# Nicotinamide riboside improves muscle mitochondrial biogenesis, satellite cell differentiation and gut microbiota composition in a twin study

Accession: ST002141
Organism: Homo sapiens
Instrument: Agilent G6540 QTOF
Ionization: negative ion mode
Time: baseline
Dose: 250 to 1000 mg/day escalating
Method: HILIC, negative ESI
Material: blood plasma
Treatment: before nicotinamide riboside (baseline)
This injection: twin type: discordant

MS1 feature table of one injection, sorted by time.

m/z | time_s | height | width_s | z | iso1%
675.006 | 727 | 9.1e2 | 18 | - | -
901.002 | 727 | 8.1e2 | 4 | - | -
540.992 | 727 | 1.2e3 | 13 | - | -
636.997 | 727 | 9.8e2 | 6 | - | -
288.995 | 727 | 8.6e2 | 18 | - | -
284.992 | 727 | 7.8e2 | 2 | - | -
837.003 | 727 | 7.8e2 | 14 | - | -
256.988 | 728 | 1.2e3 | 5 | - | -
226.992 | 728 | 1.0e3 | 4 | - | -
721.006 | 728 | 9.3e2 | 10 | 1 | 53
552.996 | 728 | 1.2e3 | 13 | - | -
415.001 | 728 | 1.1e3 | 3 | - | -
446.994 | 728 | 1.1e3 | 4 | - | -
330.992 | 728 | 1.0e3 | 9 | - | -
689.003 | 728 | 9.9e2 | 13 | - | -
629.005 | 728 | 9.2e2 | 7 | - | -
872.999 | 728 | 8.3e2 | 4 | - | -
727.003 | 729 | 1.2e3 | 59 | - | -
416.994 | 729 | 1.1e3 | 6 | - | -
526.990 | 729 | 1.0e3 | 8 | - | -
304.993 | 729 | 9.4e2 | 7 | - | -
794.997 | 729 | 9.2e2 | 7 | - | -
660.993 | 729 | 8.9e2 | 4 | - | -
222.997 | 729 | 8.7e2 | 4 | - | -
847.013 | 729 | 8.3e2 | 12 | - | -
623.000 | 730 | 1.2e3 | 15 | - | -
113.990 | 730 | 1.1e3 | 3 | - | -
711.002 | 730 | 9.7e2 | 9 | - | -
937.004 | 730 | 9.0e2 | 15 | - | -
246.999 | 730 | 1.0e3 | 13 | - | -
803.006 | 730 | 1.0e3 | 19 | - | -
692.997 | 730 | 8.5e2 | 7 | - | -
587.007 | 731 | 1.1e3 | 6 | - | -
274.994 | 731 | 9.9e2 | 7 | - | -
258.982 | 731 | 9.6e2 | 7 | - | -
879.002 | 731 | 8.3e2 | 28 | - | -
619.001 | 731 | 1.1e3 | 57 | - | -
793.001 | 731 | 1.0e3 | 7 | - | -
885.009 | 731 | 9.7e2 | 24 | - | -
572.993 | 731 | 9.5e2 | 12 | - | -
246.983 | 731 | 9.4e2 | 19 | - | -
805.006 | 731 | 9.2e2 | 7 | - | -
700.996 | 731 | 8.5e2 | 7 | - | -
721.012 | 731 | 8.0e2 | 11 | - | -
909.012 | 731 | 7.9e2 | 10 | - | -
439.001 | 732 | 1.2e3 | 6 | - | -
394.993 | 732 | 1.0e3 | 9 | - | -
577.001 | 732 | 9.8e2 | 12 | - | -
414.993 | 732 | 9.3e2 | 5 | - | -
867.004 | 732 | 8.5e2 | 16 | - | -
857.011 | 732 | 8.3e2 | 4 | - | -
683.000 | 733 | 1.1e3 | 13 | - | -
346.995 | 733 | 1.0e3 | 2 | - | -
252.987 | 733 | 9.0e2 | 7 | - | -
797.005 | 733 | 8.5e2 | 26 | - | -
833.001 | 733 | 8.1e2 | 11 | - | -
734.992 | 733 | 8.1e2 | 5 | - | -
947.013 | 733 | 7.8e2 | 17 | - | -
883.004 | 733 | 1.1e3 | 29 | - | -
749.004 | 733 | 1.0e3 | 12 | - | -
606.993 | 733 | 9.8e2 | 5 | - | -
987.013 | 733 | 7.9e2 | 5 | - | -
394.987 | 734 | 1.1e3 | 13 | - | -
480.994 | 734 | 1.1e3 | 12 | - | -
272.996 | 734 | 1.1e3 | 13 | - | -
831.006 | 734 | 9.1e2 | 10 | - | -
291.000 | 734 | 8.6e2 | 6 | - | -
590.990 | 734 | 8.5e2 | 6 | - | -
904.991 | 734 | 8.3e2 | 4 | - | -
596.994 | 734 | 1.2e3 | 7 | - | -
653.001 | 734 | 1.1e3 | 11 | - | -
654.991 | 734 | 1.1e3 | 6 | - | -
322.991 | 734 | 1.1e3 | 4 | - | -
757.000 | 734 | 1.1e3 | 42 | - | -
630.994 | 734 | 1.0e3 | 9 | - | -
460.994 | 734 | 1.0e3 | 15 | - | -
780.997 | 734 | 9.6e2 | 15 | - | -
877.011 | 734 | 9.2e2 | 17 | - | -
280.991 | 734 | 8.1e2 | 9 | - | -
894.998 | 734 | 8.0e2 | 11 | - | -
643.000 | 735 | 1.1e3 | 64 | - | -
757.008 | 735 | 9.7e2 | 7 | - | -
520.997 | 736 | 1.2e3 | 46 | - | -
865.014 | 736 | 8.4e2 | 7 | - | -
887.010 | 736 | 7.9e2 | 3 | - | -
659.011 | 736 | 7.8e2 | 6 | - | -
274.991 | 736 | 1.2e3 | 5 | - | -
494.994 | 736 | 1.2e3 | 17 | - | -
476.991 | 736 | 1.1e3 | 7 | - | -
240.994 | 736 | 9.1e2 | 8 | - | -
450.992 | 737 | 1.2e3 | 18 | - | -
805.007 | 737 | 9.2e2 | 4 | - | -
798.993 | 737 | 7.7e2 | 3 | - | -
475.000 | 738 | 1.2e3 | 15 | - | -
587.005 | 738 | 1.1e3 | 6 | - | -
845.003 | 738 | 1.0e3 | 43 | - | -
691.008 | 738 | 9.2e2 | 12 | - | -
236.980 | 738 | 8.8e2 | 26 | - | -
843.016 | 738 | 8.0e2 | 8 | - | -
762.999 | 738 | 1.1e3 | 10 | - | -
